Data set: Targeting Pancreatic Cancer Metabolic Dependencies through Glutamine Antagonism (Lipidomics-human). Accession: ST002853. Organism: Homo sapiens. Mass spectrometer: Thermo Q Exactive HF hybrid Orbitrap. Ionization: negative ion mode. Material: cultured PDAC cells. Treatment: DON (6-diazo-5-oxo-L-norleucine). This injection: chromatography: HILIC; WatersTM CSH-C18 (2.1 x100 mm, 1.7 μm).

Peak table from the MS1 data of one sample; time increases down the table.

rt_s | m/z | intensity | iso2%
1316 | 74.990 | 1.3e5 | -
1317 | 117.927 | 2.3e4 | -
1317 | 121.468 | 2.1e4 | -
1317 | 195.905 | 2.0e4 | -
1321 | 191.019 | 2.0e4 | -
1323 | 90.955 | 7.6e4 | -
1324 | 119.942 | 2.3e4 | -
1324 | 121.513 | 2.0e4 | -
1327 | 125.898 | 2.6e4 | -
1328 | 188.905 | 2.2e4 | -
1330 | 90.986 | 8.2e4 | -
1330 | 94.996 | 4.6e4 | -
1331 | 114.937 | 1.1e5 | -
1334 | 120.971 | 3.4e4 | -
1334 | 121.469 | 2.1e4 | -
1338 | 121.469 | 2.0e4 | -
1339 | 90.986 | 8.1e4 | -
1341 | 204.931 | 2.2e4 | -
1342 | 114.937 | 1.0e5 | -
1342 | 90.955 | 8.3e4 | -
1342 | 107.933 | 5.2e4 | -
1342 | 91.005 | 2.1e4 | -
1344 | 121.514 | 2.1e4 | -
1345 | 188.954 | 4.2e4 | -
1346 | 125.899 | 3.3e4 | -
1348 | 291.868 | 2.3e4 | -
1349 | 114.936 | 1.1e5 | -
1349 | 90.986 | 8.4e4 | -
1349 | 121.470 | 1.9e4 | -
1352 | 90.954 | 7.9e4 | -
1352 | 91.005 | 2.2e4 | -
1353 | 121.512 | 2.1e4 | -
1356 | 188.905 | 2.0e4 | -
1361 | 96.926 | 5.3e4 | -
1363 | 114.937 | 1.2e5 | -
1363 | 76.990 | 6.4e4 | -
1370 | 114.936 | 1.1e5 | -
1371 | 94.962 | 3.0e4 | -
1371 | 91.005 | 2.2e4 | -
1371 | 121.469 | 2.0e4 | -
1373 | 90.955 | 8.3e4 | -
1374 | 140.964 | 2.2e4 | -
1375 | 282.869 | 1.9e4 | -
1377 | 121.512 | 2.1e4 | -
1378 | 94.997 | 3.6e4 | -
1380 | 157.123 | 2.1e4 | -
1382 | 114.936 | 1.1e5 | -
1384 | 90.986 | 8.3e4 | -
1384 | 154.958 | 2.2e4 | -
1385 | 121.469 | 2.0e4 | -
1385 | 112.050 | 1.9e4 | -
1386 | 188.905 | 1.9e4 | -
1389 | 121.512 | 2.0e4 | -
1393 | 125.899 | 2.3e4 | -
1393 | 143.914 | 2.1e4 | -
1393 | 172.970 | 2.0e4 | -
1395 | 90.955 | 8.1e4 | -
1395 | 94.996 | 4.4e4 | -
1395 | 188.954 | 4.1e4 | -
1395 | 168.960 | 2.2e4 | -
1395 | 77.743 | 1.9e4 | -
1396 | 130.086 | 4.7e4 | -
1398 | 121.469 | 2.0e4 | -
1400 | 121.513 | 2.0e4 | -
1402 | 93.018 | 2.1e4 | -
1402 | 121.470 | 2.0e4 | -
1403 | 90.986 | 7.4e4 | -
1404 | 114.937 | 1.3e5 | -
1404 | 125.899 | 3.3e4 | -
1406 | 168.960 | 2.2e4 | -
1407 | 90.986 | 8.5e4 | -
1407 | 204.931 | 2.2e4 | -
1407 | 254.925 | 2.1e4 | -
1409 | 121.511 | 2.0e4 | -
1410 | 172.969 | 2.3e4 | -
1413 | 90.986 | 7.5e4 | -
1413 | 91.005 | 2.4e4 | -
1414 | 75.993 | 5.6e4 | -
1414 | 280.904 | 2.7e4 | -
1414 | 162.959 | 2.2e4 | -
1415 | 121.465 | 2.2e4 | -
1415 | 121.509 | 2.2e4 | -
1417 | 294.876 | 2.2e4 | -
1420 | 172.970 | 2.0e4 | -
1421 | 114.936 | 1.2e5 | -
1421 | 288.887 | 1.9e4 | -
1423 | 107.933 | 4.4e4 | -
1423 | 296.882 | 3.9e4 | -
1423 | 168.960 | 1.9e4 | -
1424 | 140.964 | 3.5e4 | -
1425 | 114.936 | 1.2e5 | -
1425 | 156.907 | 2.3e4 | -
1427 | 322.861 | 2.1e4 | -
1428 | 232.895 | 4.3e4 | -
1428 | 114.935 | 2.3e4 | -
1428 | 388.832 | 2.1e4 | -
1429 | 140.964 | 4.4e4 | -
1429 | 121.467 | 2.2e4 | -
1431 | 244.903 | 2.9e4 | -
1434 | 90.986 | 6.5e4 | -
1434 | 94.996 | 4.6e4 | -
1435 | 148.961 | 1.0e5 | -
1435 | 91.037 | 2.3e4 | -
1436 | 285.877 | 2.7e4 | -
1438 | 90.986 | 8.1e4 | -
1439 | 116.933 | 9.2e4 | -
1439 | 156.907 | 5.8e4 | -
1440 | 93.017 | 2.2e4 | -
1443 | 252.891 | 4.0e4 | -
1445 | 297.886 | 2.0e4 | -
1446 | 77.968 | 2.4e4 | -
1447 | 91.036 | 2.6e4 | -
1449 | 96.976 | 5.2e4 | -
1449 | 90.955 | 5.1e4 | -
1449 | 190.918 | 3.9e4 | -
1450 | 121.511 | 2.0e4 | -
1452 | 338.860 | 2.2e4 | -
1452 | 121.467 | 2.1e4 | -
1453 | 156.908 | 3.8e4 | -
1453 | 305.873 | 2.7e4 | -
1453 | 244.904 | 2.1e4 | -
1453 | 362.853 | 2.1e4 | -
1454 | 94.963 | 8.7e4 | -
1454 | 94.997 | 4.1e4 | -
1454 | 264.899 | 2.4e4 | -
1454 | 297.884 | 2.4e4 | -
1454 | 91.037 | 2.1e4 | -
1456 | 114.936 | 1.3e5 | -
1457 | 93.000 | 9.5e4 | -
1457 | 118.932 | 4.1e4 | -
1458 | 90.986 | 7.9e4 | -
1458 | 121.511 | 2.1e4 | -
1460 | 119.942 | 2.5e4 | -
1460 | 121.467 | 2.2e4 | -
1460 | 188.954 | 2.0e4 | -
1461 | 90.955 | 8.0e4 | -
1461 | 235.904 | 6.2e4 | -
1461 | 247.911 | 4.8e4 | -
1461 | 117.927 | 3.0e4 | -
1461 | 338.859 | 2.1e4 | -
1461 | 358.855 | 1.9e4 | -
1463 | 125.899 | 3.2e4 | -
1463 | 305.875 | 2.1e4 | -
1464 | 255.900 | 7.0e4 | -
1464 | 146.965 | 4.5e4 | -
1464 | 341.867 | 4.3e4 | -
1465 | 308.882 | 4.6e4 | -
1465 | 300.893 | 3.4e4 | -
1465 | 118.008 | 2.4e4 | -
1465 | 447.831 | 2.0e4 | -
1465 | 77.764 | 1.9e4 | -
1467 | 361.864 | 4.0e4 | -
1467 | 414.845 | 2.5e4 | -
1467 | 467.827 | 2.5e4 | -
1467 | 353.875 | 2.2e4 | -
1468 | 90.954 | 7.1e4 | -
1468 | 333.879 | 2.8e4 | -
1470 | 121.468 | 2.3e4 | -
1471 | 107.933 | 6.6e4 | -
1473 | 125.899 | 3.9e4 | -
1474 | 121.467 | 4.4e4 | -
1475 | 121.511 | 5.9e4 | -
1475 | 156.978 | 3.0e4 | -
1475 | 662.767 | 2.5e4 | -
1477 | 77.742 | 6.6e4 | -
1477 | 75.993 | 2.3e4 | -
1478 | 169.097 | 2.2e4 | -
1480 | 118.941 | 5.5e4 | -
1480 | 157.122 | 2.8e4 | -
1480 | 791.736 | 2.3e4 | -
1480 | 150.961 | 2.2e4 | -
1481 | 77.764 | 1.0e5 | -
1481 | 312.901 | 7.2e4 | -
1481 | 94.962 | 6.6e4 | -
1481 | 77.769 | 3.3e4 | -
1481 | 609.785 | 3.1e4 | -
1481 | 260.942 | 2.8e4 | -
1481 | 178.934 | 2.2e4 | -
1481 | 158.945 | 2.1e4 | -
1481 | 226.907 | 2.0e4 | -
1483 | 77.742 | 1.1e5 | -
1483 | 220.901 | 6.3e4 | -
1483 | 503.821 | 5.7e4 | -
1483 | 200.956 | 5.3e4 | -
1483 | 77.718 | 5.3e4 | -
1483 | 114.936 | 5.2e4 | -
1483 | 101.987 | 2.3e4 | -
1484 | 77.763 | 1.3e5 | -
1484 | 288.885 | 8.4e4 | -
1484 | 470.836 | 6.1e4 | -
1484 | 77.729 | 6.0e4 | -
1484 | 409.864 | 5.8e4 | -
1484 | 121.530 | 5.2e4 | -
1484 | 124.000 | 3.3e4 | -
1484 | 77.757 | 3.2e4 | -
1484 | 154.946 | 3.0e4 | -
1484 | 121.505 | 2.9e4 | -
1484 | 236.927 | 2.8e4 | -
1484 | 158.943 | 2.1e4 | -
1484 | 222.974 | 1.9e4 | -
1486 | 302.899 | 8.9e4 | -
1486 | 77.730 | 7.7e4 | -
1486 | 266.928 | 7.1e4 | -
1486 | 94.996 | 5.7e4 | -
1486 | 166.995 | 5.7e4 | -
1486 | 84.989 | 3.4e4 | -
1486 | 134.972 | 3.4e4 | -
1486 | 130.962 | 3.4e4 | -
1486 | 77.737 | 2.9e4 | -
1486 | 281.247 | 2.9e4 | -
1486 | 239.928 | 2.6e4 | -
1486 | 121.471 | 2.5e4 | -
1486 | 77.772 | 2.5e4 | -
1486 | 207.002 | 2.4e4 | -
1486 | 77.779 | 2.4e4 | -
1486 | 77.737 | 2.3e4 | -
1486 | 196.866 | 2.1e4 | -
1487 | 82.973 | 1.1e5 | -
1487 | 401.015 | 9.6e4 | -
1487 | 77.774 | 9.5e4 | -
1487 | 101.003 | 7.1e4 | -
1487 | 185.975 | 5.4e4 | -
1487 | 130.086 | 5.3e4 | -
1487 | 331.886 | 4.4e4 | -
1487 | 121.496 | 4.4e4 | -
1487 | 306.921 | 4.2e4 | -
1487 | 495.833 | 3.9e4 | -
1487 | 225.968 | 3.7e4 | -
1487 | 372.892 | 3.6e4 | -
1487 | 154.946 | 3.6e4 | -
1487 | 121.519 | 3.4e4 | -
1487 | 121.462 | 3.4e4 | -
1487 | 240.949 | 3.3e4 | -
1487 | 304.901 | 3.3e4 | -
1487 | 384.868 | 3.0e4 | -
1487 | 77.758 | 2.8e4 | -
1487 | 162.506 | 2.5e4 | -
1487 | 77.797 | 2.3e4 | -
1487 | 77.745 | 2.3e4 | -
1487 | 418.356 | 2.1e4 | -
1488 | 352.893 | 1.2e5 | -
1488 | 356.884 | 1.0e5 | -
1488 | 295.404 | 9.1e4 | -
1488 | 250.919 | 9.0e4 | -
1488 | 124.970 | 8.2e4 | -
1488 | 77.775 | 7.5e4 | -
1488 | 484.848 | 7.4e4 | -
1488 | 120.971 | 6.9e4 | -
1488 | 77.719 | 5.8e4 | -
1488 | 121.507 | 5.7e4 | -
1488 | 162.934 | 5.6e4 | -
1488 | 486.127 | 4.6e4 | -
1488 | 350.869 | 3.7e4 | -
1488 | 121.503 | 3.7e4 | -
1488 | 121.458 | 3.7e4 | -
1488 | 633.292 | 3.6e4 | -
1488 | 515.828 | 3.6e4 | -
1488 | 82.972 | 3.5e4 | -
1488 | 540.806 | 3.0e4 | -
1488 | 77.739 | 2.8e4 | -
1488 | 77.786 | 2.8e4 | -
1488 | 337.389 | 2.8e4 | -
1488 | 162.987 | 2.5e4 | -
1488 | 121.502 | 2.5e4 | -
1488 | 77.735 | 2.4e4 | -
1488 | 128.034 | 2.4e4 | -
1488 | 438.863 | 2.2e4 | -
1488 | 162.931 | 2.1e4 | -
1488 | 724.865 | 2.0e4 | -
1488 | 739.254 | 2.0e4 | -
1488 | 163.413 | 1.9e4 | -
1490 | 286.921 | 1.3e5 | -
1490 | 450.839 | 1.2e5 | -
1490 | 256.926 | 1.1e5 | -
1490 | 121.533 | 9.3e4 | -
1490 | 718.759 | 9.0e4 | -
1490 | 283.905 | 7.6e4 | -
1490 | 665.776 | 7.6e4 | -
1490 | 556.803 | 7.3e4 | -
1490 | 526.827 | 6.5e4 | -
1490 | 242.944 | 6.4e4 | -
1490 | 930.684 | 6.3e4 | -
1490 | 685.771 | 5.7e4 | -
1490 | 200.956 | 5.7e4 | -
1490 | 77.761 | 5.2e4 | -
1490 | 77.770 | 4.6e4 | -
1490 | 387.877 | 4.4e4 | -
1490 | 362.889 | 4.3e4 | -
1490 | 77.727 | 4.3e4 | -
1490 | 77.774 | 4.1e4 | -
1490 | 121.461 | 3.9e4 | -
1490 | 121.484 | 3.6e4 | -
1490 | 121.472 | 3.5e4 | -
1490 | 429.837 | 3.3e4 | -
1490 | 220.220 | 3.3e4 | -
1490 | 442.851 | 2.8e4 | -
1490 | 121.439 | 2.7e4 | -
1490 | 77.707 | 2.5e4 | -
1490 | 216.031 | 2.4e4 | -
1490 | 93.473 | 2.4e4 | -
1490 | 367.754 | 2.2e4 | -
1490 | 606.777 | 2.1e4 | -
1491 | 303.902 | 1.3e5 | -
1491 | 77.775 | 1.1e5 | -
1491 | 121.531 | 8.7e4 | -
1491 | 296.918 | 6.1e4 | -
1491 | 354.891 | 5.7e4 | -
1491 | 310.876 | 4.5e4 | -
1491 | 362.890 | 4.2e4 | -
1491 | 121.421 | 4.1e4 | -
1491 | 121.499 | 4.1e4 | -
1491 | 376.879 | 3.6e4 | -
1491 | 378.872 | 3.6e4 | -
1491 | 288.869 | 3.5e4 | -
1491 | 402.882 | 3.5e4 | -
1491 | 178.933 | 3.5e4 | -
1491 | 323.898 | 2.7e4 | -
1491 | 77.760 | 2.6e4 | -
1491 | 91.005 | 2.6e4 | -
1491 | 93.472 | 2.5e4 | -
1491 | 230.946 | 2.5e4 | -
1491 | 77.745 | 2.3e4 | -
1491 | 86.964 | 2.3e4 | -
1491 | 613.295 | 2.3e4 | -
1491 | 224.915 | 2.3e4 | -
1491 | 355.873 | 2.1e4 | -
1492 | 401.011 | 1.3e5 | -
1492 | 400.725 | 1.3e5 | -
1492 | 559.812 | 1.3e5 | -
1492 | 77.774 | 1.1e5 | -
1492 | 450.841 | 9.4e4 | -
1492 | 336.887 | 8.8e4 | -
1492 | 121.442 | 7.3e4 | -
1492 | 418.864 | 6.7e4 | -
1492 | 462.848 | 6.4e4 | -
1492 | 100.000 | 6.2e4 | -
1492 | 77.768 | 6.0e4 | -
1492 | 652.786 | 5.3e4 | -
1492 | 485.773 | 5.1e4 | -
1492 | 77.751 | 4.8e4 | -
1492 | 326.865 | 4.3e4 | -
1492 | 150.961 | 4.1e4 | -
1492 | 121.521 | 4.0e4 | -
1492 | 118.941 | 3.9e4 | -
1492 | 332.900 | 3.7e4 | -
1492 | 134.984 | 3.7e4 | -
1492 | 224.905 | 3.7e4 | -
1492 | 629.783 | 3.5e4 | -
1492 | 208.953 | 3.5e4 | -
1492 | 77.758 | 3.1e4 | -
1492 | 93.475 | 3.0e4 | -
1492 | 140.916 | 2.7e4 | -
1492 | 141.965 | 2.6e4 | -
1492 | 416.841 | 2.3e4 | -
1492 | 116.949 | 2.0e4 | -
1494 | 368.382 | 1.3e5 | -
1494 | 441.862 | 1.2e5 | -
1494 | 579.808 | 1.2e5 | -
1494 | 123.969 | 1.2e5 | -
1494 | 296.907 | 1.1e5 | -
1494 | 121.444 | 9.9e4 | -
1494 | 453.849 | 7.7e4 | -
1494 | 246.941 | 7.0e4 | -
1494 | 244.905 | 6.9e4 | -
1494 | 409.867 | 6.6e4 | -
1494 | 162.467 | 6.2e4 | -
1494 | 166.917 | 5.9e4 | -
1494 | 163.453 | 5.4e4 | -
1494 | 292.396 | 5.0e4 | -
1494 | 229.754 | 4.8e4 | -
1494 | 335.396 | 4.6e4 | -
1494 | 77.719 | 4.6e4 | -
1494 | 228.112 | 3.9e4 | -
1494 | 666.278 | 3.9e4 | -
1494 | 378.884 | 3.7e4 | -
1494 | 345.378 | 3.5e4 | -
1494 | 365.373 | 3.4e4 | -
1494 | 458.858 | 3.1e4 | -
1494 | 121.576 | 3.0e4 | -
1494 | 121.516 | 2.8e4 | -
1494 | 122.644 | 2.8e4 | -
1494 | 441.024 | 2.7e4 | -
1494 | 77.798 | 2.5e4 | -
1494 | 233.154 | 2.5e4 | -
1494 | 123.290 | 2.4e4 | -
1494 | 215.978 | 2.4e4 | -
1494 | 478.856 | 2.1e4 | -
1494 | 266.899 | 2.0e4 | -
1495 | 269.002 | 1.2e5 | -
1495 | 485.953 | 1.0e5 | -
1495 | 190.943 | 1.0e5 | -
1495 | 500.813 | 9.8e4 | -
1495 | 77.731 | 9.4e4 | -
1495 | 172.957 | 8.7e4 | -
1495 | 121.446 | 8.0e4 | -
1495 | 121.533 | 7.4e4 | -
1495 | 140.946 | 7.3e4 | -
1495 | 632.789 | 7.0e4 | -
1495 | 442.863 | 6.4e4 | -
1495 | 121.469 | 5.9e4 | -
